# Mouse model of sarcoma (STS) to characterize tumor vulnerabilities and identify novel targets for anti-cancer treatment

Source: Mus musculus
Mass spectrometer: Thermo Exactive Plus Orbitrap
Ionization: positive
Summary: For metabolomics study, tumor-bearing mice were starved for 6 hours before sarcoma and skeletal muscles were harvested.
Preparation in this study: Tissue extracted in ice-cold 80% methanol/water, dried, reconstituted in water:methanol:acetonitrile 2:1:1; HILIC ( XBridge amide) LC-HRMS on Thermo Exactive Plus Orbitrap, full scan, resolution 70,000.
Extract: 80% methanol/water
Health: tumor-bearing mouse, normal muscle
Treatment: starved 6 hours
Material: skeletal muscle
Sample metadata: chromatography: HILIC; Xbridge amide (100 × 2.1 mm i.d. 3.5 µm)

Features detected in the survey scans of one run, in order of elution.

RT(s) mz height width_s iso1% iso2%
552 305.966 3.8e4 5 - -
552 265.070 3.7e4 10 - -
552 178.951 3.2e4 8 - -
552 648.654 3.1e4 5 - -
552 217.939 3.1e4 11 - -
552 102.066 2.9e4 15 - -
552 374.854 2.6e4 5 - -
552 351.100 2.6e4 7 - -
552 610.696 2.4e4 6 - -
553 298.993 1.1e5 10 - -
553 236.888 8.6e4 7 - -
553 196.953 7.8e4 10 - -
553 329.966 6.9e4 21 - -
553 278.830 6.9e4 7 - -
553 194.877 5.5e4 5 - -
553 378.786 5.2e4 7 - -
553 465.993 4.9e4 6 - -
553 220.910 4.7e4 6 - -
553 387.011 4.4e4 11 - -
553 222.030 4.2e4 7 - -
553 200.069 4.1e4 10 - -
553 452.700 4.0e4 5 - -
553 274.105 3.9e4 11 - -
553 269.945 3.8e4 5 - -
553 233.987 3.5e4 8 - -
553 276.877 3.3e4 5 - -
553 141.005 3.0e4 7 - -
553 218.150 2.7e4 5 - -
554 241.130 1.5e5 15 - -
554 194.033 8.7e4 11 - -
554 396.791 7.4e4 7 - -
554 227.114 5.6e4 80 - -
554 349.055 5.1e4 7 - -
554 84.081 3.6e4 10 - -
554 327.009 3.5e4 11 - -
554 127.039 3.3e4 6 - -
554 429.241 3.0e4 6 - -
554 86.097 3.0e4 11 - -
554 154.942 2.8e4 6 - -
554 172.153 2.6e4 8 - -
